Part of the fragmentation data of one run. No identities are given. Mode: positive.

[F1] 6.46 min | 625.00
[(112.112, 55) (114.092, 72) (149.024, 45) (254.193, 55) (258.222, 119) (266.194, 61) (270.222, 110) (517.241, 194) (518.245, 50) (519.388, 225) (520.390, 70) (521.330, 343) (522.333, 85) (535.309, 131) (557.272, 63) (565.356, 1000) (566.359, 270) (567.361, 58) (579.335, 143) (609.382, 191) (610.386, 55) (623.361, 90)]

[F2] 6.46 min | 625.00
[(112.112, 54) (114.092, 72) (254.192, 57) (258.222, 121) (266.194, 58) (268.206, 53) (270.222, 110) (272.238, 50) (517.241, 177) (519.388, 189) (520.389, 59) (521.329, 313) (522.333, 75) (535.309, 118) (557.272, 62) (565.356, 1000) (566.358, 270) (567.361, 57) (579.335, 157) (609.382, 247) (610.386, 74) (623.361, 95)]

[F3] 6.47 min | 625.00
[(112.112, 55) (114.091, 72) (182.117, 50) (254.191, 63) (258.222, 119) (266.193, 67) (268.206, 60) (270.222, 127) (272.237, 51) (517.241, 174) (519.388, 119) (521.329, 265) (522.333, 66) (535.309, 108) (557.272, 52) (565.355, 1000) (566.358, 265) (567.360, 57) (579.335, 174) (609.381, 321) (610.386, 92) (623.361, 98)]

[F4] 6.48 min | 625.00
[(112.112, 56) (114.092, 74) (182.118, 54) (254.191, 75) (258.222, 125) (266.193, 66) (268.206, 58) (270.222, 132) (272.237, 54) (517.241, 171) (519.388, 63) (521.329, 228) (522.333, 58) (535.309, 88) (565.356, 1000) (566.359, 267) (567.361, 58) (579.335, 186) (580.338, 50) (609.381, 395) (610.386, 117) (623.361, 105)]

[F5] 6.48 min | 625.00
[(112.112, 62) (114.092, 79) (182.118, 48) (254.191, 78) (258.222, 127) (266.193, 70) (268.206, 58) (270.222, 140) (272.237, 62) (517.241, 180) (518.245, 48) (521.330, 209) (522.334, 49) (535.309, 78) (565.356, 1000) (566.359, 269) (567.360, 56) (579.335, 194) (580.338, 52) (609.382, 490) (610.386, 144) (623.362, 111)]

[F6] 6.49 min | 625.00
[(112.113, 64) (114.092, 90) (254.191, 79) (258.222, 135) (266.194, 79) (268.206, 58) (270.222, 149) (272.237, 67) (455.224, 56) (517.241, 176) (518.245, 47) (520.372, 83) (521.331, 195) (535.308, 66) (565.355, 1000) (566.359, 267) (567.361, 56) (579.335, 211) (580.339, 56) (609.381, 590) (610.385, 178) (623.360, 113)]

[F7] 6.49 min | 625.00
[(89.060, 64) (100.112, 62) (112.112, 104) (114.092, 142) (149.024, 62) (254.191, 102) (258.222, 158) (266.193, 90) (268.208, 67) (270.222, 186) (272.238, 96) (329.137, 87) (455.226, 142) (517.243, 155) (520.374, 129) (521.332, 181) (565.357, 1000) (566.361, 274) (579.336, 199) (609.384, 681) (610.387, 200) (623.363, 121)]

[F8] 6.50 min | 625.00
[(112.112, 77) (114.092, 103) (149.024, 83) (207.066, 65) (254.191, 102) (258.222, 154) (265.108, 63) (266.194, 87) (270.222, 183) (272.237, 106) (284.236, 66) (329.137, 95) (455.225, 182) (517.241, 134) (520.372, 147) (521.331, 175) (565.356, 1000) (566.359, 268) (579.335, 217) (609.382, 842) (610.385, 244) (623.361, 140)]

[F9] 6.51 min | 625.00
[(112.112, 73) (114.092, 109) (149.023, 105) (207.066, 82) (254.191, 86) (258.222, 150) (265.107, 84) (266.194, 89) (270.222, 185) (272.237, 113) (329.136, 124) (455.225, 163) (517.242, 102) (520.371, 113) (521.331, 161) (541.168, 138) (565.356, 1000) (566.359, 263) (579.335, 222) (609.382, 963) (610.386, 274) (623.361, 150)]

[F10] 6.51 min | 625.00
[(112.112, 77) (114.092, 98) (149.024, 122) (207.066, 93) (254.190, 74) (258.222, 137) (265.108, 114) (266.193, 82) (270.222, 179) (272.237, 103) (329.136, 117) (455.225, 107) (461.141, 78) (517.241, 70) (521.330, 143) (541.168, 265) (565.356, 884) (566.359, 237) (579.335, 206) (609.382, 1000) (610.386, 294) (623.361, 141)]

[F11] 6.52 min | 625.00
[(114.092, 101) (149.024, 142) (207.066, 100) (254.191, 74) (258.222, 118) (265.107, 131) (266.193, 85) (270.222, 168) (272.237, 94) (329.137, 110) (365.235, 102) (461.142, 78) (521.329, 119) (541.168, 403) (542.172, 99) (565.356, 771) (566.359, 211) (579.335, 195) (609.382, 1000) (610.385, 299) (611.386, 69) (623.361, 134)]

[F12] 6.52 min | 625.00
[(114.092, 93) (149.023, 143) (207.066, 99) (254.191, 74) (258.222, 118) (265.107, 138) (266.193, 77) (270.222, 156) (272.237, 82) (329.137, 88) (365.235, 168) (461.142, 74) (521.330, 97) (541.168, 528) (542.171, 135) (565.356, 667) (566.359, 179) (579.334, 170) (609.382, 1000) (610.386, 294) (611.387, 70) (623.361, 134)]

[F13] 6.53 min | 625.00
[(114.092, 95) (149.023, 159) (207.065, 119) (258.222, 118) (265.107, 162) (266.193, 81) (270.222, 155) (272.237, 80) (280.206, 153) (365.235, 268) (367.233, 89) (461.142, 83) (517.242, 80) (521.330, 75) (541.168, 621) (542.172, 158) (565.355, 590) (566.359, 157) (579.335, 160) (609.381, 1000) (610.385, 297) (623.361, 127)]

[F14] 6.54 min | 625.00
[(114.092, 94) (149.024, 181) (207.066, 146) (258.222, 123) (265.108, 166) (270.222, 153) (272.238, 87) (280.207, 281) (365.236, 366) (366.239, 86) (367.233, 122) (373.219, 87) (461.142, 115) (517.242, 120) (541.168, 616) (542.172, 159) (565.356, 513) (566.359, 141) (579.335, 145) (609.382, 1000) (610.386, 287) (623.361, 129)]

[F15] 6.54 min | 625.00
[(114.091, 91) (149.024, 201) (207.066, 174) (258.222, 125) (265.108, 171) (270.222, 150) (272.238, 89) (280.207, 363) (365.236, 438) (366.239, 98) (367.233, 146) (373.220, 121) (461.142, 164) (517.242, 192) (541.168, 540) (542.172, 147) (565.356, 464) (566.359, 121) (579.335, 129) (609.382, 1000) (610.386, 294) (623.362, 137)]

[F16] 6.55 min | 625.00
[(114.091, 96) (149.023, 206) (207.066, 195) (258.222, 118) (265.107, 180) (270.222, 148) (272.237, 96) (280.206, 336) (365.235, 407) (366.239, 95) (367.233, 137) (373.220, 154) (461.142, 218) (517.241, 290) (541.168, 446) (542.171, 116) (565.355, 428) (566.359, 119) (579.335, 116) (609.382, 1000) (610.385, 298) (623.361, 145)]

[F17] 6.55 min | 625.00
[(114.091, 90) (149.023, 201) (207.066, 195) (258.222, 105) (265.107, 183) (270.222, 140) (272.237, 85) (280.206, 234) (365.235, 303) (367.233, 99) (373.219, 198) (461.141, 254) (517.241, 382) (518.244, 100) (541.167, 386) (542.171, 100) (565.356, 385) (566.359, 103) (579.334, 104) (609.382, 1000) (610.385, 292) (623.361, 155)]

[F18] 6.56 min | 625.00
[(114.092, 101) (149.023, 183) (207.065, 187) (258.223, 102) (265.108, 188) (268.206, 91) (270.222, 136) (280.206, 133) (365.236, 182) (373.220, 271) (403.211, 107) (461.142, 257) (517.241, 472) (518.244, 120) (541.168, 407) (542.171, 100) (565.355, 343) (566.359, 93) (579.335, 97) (609.382, 1000) (610.385, 288) (623.361, 164)]

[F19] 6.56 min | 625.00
[(114.092, 109) (149.024, 176) (207.066, 180) (258.222, 96) (265.107, 173) (266.194, 88) (268.206, 96) (270.222, 134) (272.237, 93) (365.235, 94) (373.220, 327) (403.211, 148) (461.142, 235) (517.241, 594) (518.245, 156) (541.168, 444) (542.172, 116) (565.356, 319) (566.359, 87) (609.382, 1000) (610.385, 293) (623.361, 166)]

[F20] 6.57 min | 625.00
[(112.112, 80) (114.092, 116) (149.023, 172) (207.066, 186) (258.222, 99) (265.108, 171) (266.194, 103) (268.206, 101) (270.222, 135) (272.237, 112) (373.220, 393) (403.210, 187) (461.142, 228) (517.241, 758) (518.245, 204) (541.168, 479) (542.171, 119) (565.356, 300) (573.267, 143) (609.382, 1000) (610.386, 293) (623.361, 174)]

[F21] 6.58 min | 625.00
[(114.092, 119) (149.024, 187) (207.066, 201) (258.222, 103) (265.107, 180) (266.193, 114) (268.207, 97) (270.222, 144) (272.237, 126) (284.237, 88) (373.220, 500) (403.210, 215) (461.142, 250) (517.241, 918) (518.245, 235) (541.168, 435) (542.172, 109) (565.356, 288) (573.268, 220) (609.382, 1000) (610.386, 296) (623.361, 183)]

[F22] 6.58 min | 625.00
[(114.092, 129) (149.024, 209) (207.066, 215) (258.222, 104) (265.107, 208) (266.195, 118) (270.222, 155) (272.237, 134) (282.222, 143) (284.236, 97) (373.220, 578) (374.223, 102) (403.210, 191) (461.142, 302) (517.241, 880) (518.244, 229) (541.168, 324) (565.356, 267) (573.267, 296) (609.382, 1000) (610.386, 286) (623.361, 183)]

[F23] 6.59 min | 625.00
[(114.092, 142) (149.024, 253) (207.066, 252) (265.107, 270) (266.194, 131) (270.222, 166) (272.238, 143) (282.222, 343) (373.220, 729) (374.224, 134) (403.210, 139) (461.142, 405) (517.241, 678) (518.245, 174) (541.168, 225) (565.356, 244) (573.267, 439) (574.271, 133) (609.382, 1000) (610.386, 292) (620.425, 142) (623.361, 186)]

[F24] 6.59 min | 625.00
[(114.091, 163) (149.023, 275) (207.066, 294) (265.107, 344) (266.194, 144) (270.222, 179) (272.237, 152) (282.222, 608) (283.227, 154) (284.234, 127) (373.219, 865) (374.223, 155) (461.141, 519) (517.241, 404) (541.168, 190) (565.355, 231) (573.267, 611) (574.271, 183) (609.382, 1000) (610.386, 291) (620.424, 230) (623.361, 195)]

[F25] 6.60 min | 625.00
[(114.092, 173) (149.024, 302) (207.066, 304) (265.108, 391) (266.194, 160) (270.222, 189) (272.238, 181) (282.222, 750) (283.227, 185) (284.234, 141) (373.220, 988) (374.223, 183) (461.142, 599) (517.241, 201) (541.168, 216) (565.356, 208) (573.267, 734) (574.271, 208) (609.382, 1000) (610.386, 300) (620.425, 260) (623.361, 214)]

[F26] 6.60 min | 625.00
[(114.092, 176) (149.024, 285) (207.066, 299) (252.175, 119) (265.108, 379) (266.194, 152) (270.222, 199) (272.237, 204) (282.222, 632) (283.227, 151) (284.235, 129) (373.220, 1000) (374.223, 185) (461.142, 562) (541.168, 255) (565.355, 190) (573.268, 688) (574.271, 205) (609.382, 917) (610.386, 271) (620.425, 216) (623.361, 203)]

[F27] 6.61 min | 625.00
[(114.091, 155) (149.023, 268) (207.066, 273) (236.143, 131) (252.175, 164) (258.222, 131) (265.107, 352) (266.194, 155) (270.222, 195) (272.237, 249) (282.222, 428) (284.235, 132) (373.220, 1000) (374.223, 180) (461.142, 480) (541.168, 290) (565.356, 166) (573.267, 572) (574.271, 172) (609.382, 863) (610.386, 248) (623.362, 189)]

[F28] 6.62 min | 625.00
[(112.112, 150) (114.092, 176) (149.024, 267) (207.066, 268) (236.144, 169) (252.175, 176) (265.108, 307) (266.193, 187) (270.222, 223) (272.238, 305) (282.223, 269) (284.236, 152) (373.220, 1000) (374.224, 182) (417.245, 176) (461.142, 414) (541.169, 302) (565.355, 166) (573.268, 508) (609.382, 849) (610.386, 246) (623.361, 191)]

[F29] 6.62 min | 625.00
[(112.112, 175) (114.092, 188) (149.024, 254) (207.066, 257) (236.143, 185) (252.175, 161) (265.108, 266) (266.193, 237) (270.222, 242) (272.238, 351) (282.222, 168) (284.237, 178) (373.220, 1000) (374.224, 183) (417.245, 273) (461.142, 359) (541.169, 285) (565.356, 174) (573.268, 506) (609.382, 882) (610.385, 261) (623.361, 196)]

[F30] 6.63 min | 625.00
[(112.112, 207) (114.091, 215) (149.024, 274) (207.066, 257) (236.144, 181) (258.222, 158) (265.107, 281) (266.193, 318) (268.206, 158) (270.222, 284) (272.237, 368) (284.237, 218) (373.220, 1000) (374.224, 180) (417.246, 398) (461.142, 371) (541.169, 258) (565.355, 184) (573.267, 530) (609.382, 926) (610.385, 266) (623.361, 213)]

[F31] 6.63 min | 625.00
[(112.112, 224) (114.092, 253) (149.024, 303) (207.066, 288) (258.222, 183) (265.107, 302) (266.193, 399) (268.207, 199) (270.222, 328) (272.238, 408) (284.237, 263) (373.220, 952) (374.224, 174) (417.246, 560) (447.292, 194) (461.142, 455) (541.168, 276) (565.355, 203) (573.268, 553) (609.382, 1000) (610.386, 276) (623.361, 222)]

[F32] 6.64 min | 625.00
[(112.112, 260) (114.092, 293) (149.024, 363) (207.066, 342) (258.222, 196) (265.108, 375) (266.194, 502) (268.207, 271) (270.222, 365) (272.238, 421) (284.237, 336) (373.220, 876) (417.246, 763) (447.292, 283) (461.142, 573) (475.250, 211) (541.169, 327) (565.356, 198) (573.268, 524) (609.382, 1000) (610.386, 282) (623.361, 218)]

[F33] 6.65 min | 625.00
[(112.112, 273) (114.092, 319) (149.023, 382) (207.066, 386) (265.108, 452) (266.195, 489) (268.207, 342) (270.222, 382) (272.238, 479) (284.236, 429) (303.169, 229) (373.220, 705) (417.246, 1000) (447.292, 365) (461.142, 695) (475.249, 238) (507.340, 252) (541.168, 462) (573.268, 443) (609.382, 994) (610.386, 286) (623.362, 223)]

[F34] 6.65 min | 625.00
[(112.113, 207) (114.092, 252) (149.024, 340) (207.066, 302) (265.108, 359) (266.197, 363) (268.206, 272) (270.222, 300) (272.238, 372) (284.236, 346) (303.169, 544) (373.219, 395) (417.246, 1000) (418.249, 199) (447.293, 344) (461.142, 558) (475.249, 211) (507.341, 248) (541.169, 417) (573.268, 246) (609.382, 709) (610.385, 204)]

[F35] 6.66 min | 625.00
[(112.112, 152) (114.092, 202) (149.024, 252) (207.066, 228) (265.107, 271) (266.197, 247) (268.207, 249) (270.222, 221) (272.238, 325) (284.235, 289) (303.168, 1000) (304.172, 157) (373.220, 228) (417.246, 901) (418.249, 174) (447.292, 317) (461.142, 437) (475.248, 188) (507.340, 184) (541.168, 324) (609.382, 516) (610.386, 141)]

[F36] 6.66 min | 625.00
[(112.112, 93) (114.092, 123) (149.024, 128) (207.066, 115) (265.108, 129) (266.195, 120) (268.207, 137) (270.222, 134) (272.237, 211) (284.236, 162) (303.168, 1000) (304.172, 167) (373.219, 90) (417.246, 571) (418.249, 118) (420.316, 94) (447.293, 225) (461.142, 228) (475.247, 116) (541.168, 147) (573.268, 77) (609.382, 257)]

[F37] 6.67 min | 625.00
[(112.112, 70) (114.092, 93) (149.024, 76) (207.066, 68) (254.191, 69) (265.108, 74) (266.195, 90) (268.207, 101) (270.222, 106) (272.238, 196) (284.237, 122) (303.168, 1000) (304.172, 163) (417.246, 463) (418.250, 97) (420.318, 90) (447.293, 231) (461.143, 129) (475.246, 93) (541.169, 72) (573.269, 65) (609.382, 174)]

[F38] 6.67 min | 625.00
[(112.112, 76) (114.092, 92) (149.024, 64) (254.191, 81) (266.194, 87) (268.207, 99) (270.222, 117) (272.238, 252) (284.237, 127) (303.168, 1000) (304.172, 165) (417.246, 494) (418.249, 103) (420.319, 93) (447.293, 307) (448.296, 65) (461.142, 76) (461.271, 63) (475.245, 94) (505.298, 59) (573.268, 103) (609.382, 169)]

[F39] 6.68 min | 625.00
[(112.112, 98) (114.092, 122) (254.191, 119) (266.193, 98) (268.206, 124) (270.222, 155) (272.238, 372) (282.222, 127) (284.237, 167) (303.168, 1000) (304.172, 167) (367.136, 86) (417.246, 659) (418.249, 130) (420.318, 93) (447.293, 494) (448.296, 110) (461.271, 109) (475.246, 129) (505.298, 88) (573.268, 214) (609.381, 194)]

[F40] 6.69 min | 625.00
[(112.112, 161) (114.091, 193) (254.191, 151) (266.192, 145) (268.207, 179) (270.222, 233) (272.238, 557) (282.222, 328) (284.237, 284) (303.168, 881) (304.172, 141) (367.136, 192) (417.246, 1000) (418.249, 196) (447.293, 940) (448.296, 207) (461.270, 227) (475.246, 197) (505.298, 130) (573.268, 497) (574.271, 144) (609.381, 260)]

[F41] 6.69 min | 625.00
[(112.112, 141) (114.092, 174) (254.191, 119) (266.193, 130) (268.207, 143) (270.221, 187) (272.238, 438) (282.222, 414) (284.236, 246) (303.168, 357) (367.136, 195) (417.246, 814) (418.249, 162) (447.293, 1000) (448.297, 224) (459.237, 119) (461.272, 303) (475.246, 164) (549.323, 114) (573.267, 548) (574.271, 169) (609.383, 209)]

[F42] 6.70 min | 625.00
[(112.112, 125) (114.092, 150) (254.193, 112) (266.194, 113) (268.207, 110) (270.222, 160) (272.237, 342) (282.222, 379) (284.237, 220) (303.168, 124) (367.137, 167) (417.246, 629) (418.250, 129) (447.293, 1000) (448.297, 231) (459.236, 145) (461.272, 372) (475.247, 138) (549.324, 108) (573.268, 538) (574.271, 173) (609.381, 163)]

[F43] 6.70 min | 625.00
[(112.112, 118) (114.092, 138) (254.193, 102) (266.194, 103) (268.207, 88) (270.222, 130) (272.238, 283) (282.222, 251) (284.237, 198) (367.137, 115) (417.246, 495) (418.249, 98) (447.293, 1000) (448.297, 222) (459.236, 172) (461.272, 379) (475.249, 100) (505.298, 90) (549.325, 99) (573.268, 555) (574.271, 169) (609.381, 112)]

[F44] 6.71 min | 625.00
[(112.112, 108) (114.092, 136) (254.194, 95) (266.193, 98) (268.206, 81) (270.221, 109) (272.238, 236) (282.222, 144) (284.237, 188) (407.288, 114) (417.246, 396) (418.248, 80) (447.293, 1000) (448.297, 213) (459.236, 196) (461.272, 384) (462.275, 80) (475.245, 88) (549.324, 98) (573.267, 580) (574.270, 173) (609.381, 87)]

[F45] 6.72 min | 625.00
[(112.112, 108) (114.092, 134) (266.193, 85) (268.206, 78) (270.222, 99) (272.237, 214) (282.221, 83) (284.237, 177) (407.111, 81) (407.288, 151) (417.246, 326) (447.293, 1000) (448.297, 222) (459.236, 224) (461.272, 392) (462.276, 87) (475.244, 84) (491.318, 85) (519.278, 78) (549.324, 91) (573.267, 534) (574.271, 155)]

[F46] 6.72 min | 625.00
[(112.113, 93) (114.092, 127) (254.200, 93) (266.193, 89) (268.207, 85) (270.222, 87) (272.238, 185) (284.237, 163) (407.112, 102) (407.288, 137) (417.246, 275) (447.293, 1000) (448.297, 224) (459.236, 254) (461.272, 404) (462.275, 86) (475.245, 77) (491.319, 96) (520.372, 75) (549.324, 87) (573.268, 387) (574.271, 116)]

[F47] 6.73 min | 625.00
[(112.112, 85) (114.092, 103) (266.193, 85) (268.206, 96) (270.222, 82) (272.237, 173) (284.237, 156) (407.111, 97) (407.288, 92) (417.246, 225) (447.293, 1000) (448.296, 216) (459.236, 283) (460.239, 69) (461.271, 397) (462.276, 89) (475.241, 68) (491.319, 108) (519.278, 78) (520.371, 82) (549.324, 86) (573.267, 217)]

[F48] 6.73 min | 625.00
[(112.112, 77) (114.092, 88) (266.193, 91) (268.206, 103) (270.222, 76) (272.238, 165) (284.238, 147) (287.173, 57) (407.112, 84) (417.246, 215) (447.293, 1000) (448.297, 219) (459.236, 276) (460.240, 70) (461.272, 430) (462.275, 87) (491.319, 139) (505.298, 54) (519.278, 72) (520.371, 87) (549.324, 85) (573.268, 102)]

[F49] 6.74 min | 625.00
[(112.112, 86) (114.092, 77) (210.149, 58) (266.193, 98) (268.206, 107) (270.222, 72) (272.238, 175) (284.238, 149) (286.253, 66) (287.174, 208) (331.236, 75) (407.112, 57) (417.246, 215) (447.293, 1000) (448.296, 211) (459.236, 240) (461.272, 465) (462.276, 102) (491.319, 181) (519.278, 75) (520.372, 71) (549.324, 94)]

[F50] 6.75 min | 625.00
[(112.112, 80) (114.092, 78) (210.149, 87) (266.193, 102) (268.207, 112) (270.221, 76) (272.238, 189) (284.237, 162) (286.254, 95) (287.174, 554) (288.177, 99) (331.236, 152) (417.246, 226) (447.293, 1000) (448.297, 215) (459.236, 151) (461.272, 497) (462.276, 110) (491.319, 226) (505.298, 59) (519.278, 77) (549.325, 101)]

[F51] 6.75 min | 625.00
[(101.035, 71) (112.112, 69) (114.092, 68) (210.149, 90) (266.193, 90) (268.206, 101) (270.222, 69) (272.238, 189) (284.238, 155) (286.253, 98) (287.174, 1000) (288.177, 176) (331.236, 183) (417.246, 209) (447.293, 932) (448.297, 208) (459.236, 75) (461.273, 471) (462.276, 107) (491.319, 248) (519.278, 78) (549.325, 97)]

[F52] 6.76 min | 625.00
[(101.035, 66) (114.092, 47) (210.149, 54) (266.193, 60) (268.206, 64) (270.222, 47) (272.238, 128) (284.237, 102) (286.253, 64) (287.173, 1000) (288.177, 170) (331.236, 111) (374.317, 78) (417.246, 129) (447.293, 623) (448.297, 136) (461.272, 309) (462.276, 65) (491.319, 196) (505.297, 49) (519.277, 51) (549.324, 63)]

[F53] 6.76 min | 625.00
[(101.035, 65) (183.113, 42) (266.193, 48) (268.207, 48) (270.222, 40) (272.238, 105) (284.237, 91) (286.253, 54) (287.174, 1000) (288.177, 168) (331.236, 63) (374.317, 99) (417.246, 104) (447.293, 498) (448.297, 106) (461.273, 280) (462.276, 61) (491.320, 200) (492.322, 46) (505.298, 61) (519.278, 43) (549.325, 60)]

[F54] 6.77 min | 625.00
[(101.035, 66) (265.108, 56) (266.193, 56) (268.207, 48) (272.238, 120) (284.238, 101) (286.254, 57) (287.174, 1000) (288.177, 162) (374.317, 118) (417.247, 99) (447.293, 483) (448.297, 105) (461.273, 303) (462.276, 65) (491.320, 259) (492.323, 59) (505.299, 95) (511.158, 93) (519.279, 47) (549.325, 65) (593.351, 45)]

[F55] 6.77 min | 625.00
[(149.024, 106) (207.066, 84) (265.108, 163) (266.193, 76) (272.238, 174) (284.237, 156) (286.253, 73) (287.174, 1000) (288.177, 164) (374.317, 144) (417.246, 126) (447.293, 608) (448.297, 132) (461.273, 446) (462.276, 92) (491.319, 413) (492.323, 96) (505.299, 178) (511.158, 337) (512.162, 85) (535.344, 79) (549.325, 94)]

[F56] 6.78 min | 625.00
[(149.023, 274) (207.066, 203) (265.108, 438) (272.238, 277) (284.238, 249) (287.174, 788) (288.177, 137) (374.317, 129) (417.246, 170) (447.293, 847) (448.297, 180) (461.273, 680) (462.276, 146) (491.319, 700) (492.323, 167) (505.299, 336) (511.158, 1000) (512.162, 257) (535.345, 166) (549.324, 162) (587.451, 122) (593.351, 118)]

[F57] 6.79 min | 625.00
[(149.024, 259) (166.123, 70) (207.065, 178) (265.108, 421) (272.238, 181) (284.237, 157) (287.174, 211) (417.246, 87) (447.293, 445) (448.297, 96) (461.273, 451) (462.276, 100) (491.320, 491) (492.323, 109) (505.299, 234) (511.158, 1000) (512.162, 249) (519.279, 69) (535.345, 142) (549.325, 103) (587.451, 114) (593.350, 82)]

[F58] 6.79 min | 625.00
[(149.024, 256) (166.123, 74) (207.066, 168) (265.107, 411) (266.111, 61) (272.238, 152) (284.237, 129) (417.245, 60) (447.293, 308) (448.296, 66) (461.273, 362) (462.276, 82) (491.319, 429) (492.323, 99) (505.299, 206) (511.158, 1000) (512.161, 258) (520.372, 69) (535.345, 153) (549.324, 81) (587.451, 97) (593.351, 77)]

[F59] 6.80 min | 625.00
[(149.024, 255) (166.123, 70) (207.066, 179) (265.108, 413) (266.111, 63) (266.193, 55) (272.238, 153) (284.237, 128) (447.293, 239) (448.296, 51) (461.272, 352) (462.276, 74) (491.319, 420) (492.323, 100) (505.298, 211) (511.158, 1000) (512.161, 254) (520.373, 87) (535.345, 182) (549.324, 75) (587.451, 72) (593.351, 78)]

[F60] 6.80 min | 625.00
[(149.024, 257) (166.123, 77) (207.066, 189) (265.108, 407) (266.194, 69) (272.238, 170) (284.237, 152) (447.293, 229) (461.272, 396) (462.276, 88) (491.319, 497) (492.323, 112) (505.299, 282) (506.302, 64) (511.158, 1000) (512.161, 258) (520.372, 104) (531.258, 61) (535.346, 281) (536.349, 71) (549.325, 87) (593.351, 95)]

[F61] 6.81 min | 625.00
[(112.112, 77) (149.024, 267) (207.066, 215) (265.108, 400) (266.193, 81) (272.238, 209) (284.238, 189) (447.293, 212) (461.273, 462) (462.276, 104) (491.319, 588) (492.323, 140) (505.299, 383) (506.302, 88) (511.158, 1000) (512.161, 246) (520.373, 112) (531.257, 75) (535.345, 426) (536.348, 103) (549.324, 107) (593.351, 126)]

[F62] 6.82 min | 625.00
[(112.113, 88) (149.024, 269) (207.066, 257) (265.108, 368) (266.193, 80) (272.238, 231) (284.237, 210) (447.293, 193) (461.272, 502) (462.276, 109) (491.319, 641) (492.323, 154) (505.298, 490) (506.302, 104) (511.158, 1000) (512.162, 245) (520.373, 79) (535.345, 561) (536.348, 142) (549.324, 120) (563.304, 78) (593.351, 145)]

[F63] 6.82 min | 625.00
[(112.112, 83) (149.024, 261) (207.066, 277) (265.108, 343) (266.192, 71) (268.207, 65) (272.238, 214) (284.237, 203) (447.293, 153) (461.272, 436) (462.275, 95) (491.319, 578) (492.323, 130) (505.299, 481) (506.302, 118) (511.158, 1000) (512.162, 249) (535.346, 608) (536.349, 151) (549.324, 109) (563.304, 74) (593.351, 149)]

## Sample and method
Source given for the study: cover crops
Setting: hydroponic
Material: root exudate
Method: UPLC T3 column, positive mode, Q-TOF DIA
Data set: CoverCrop RootExudates LCMS/MS DIA
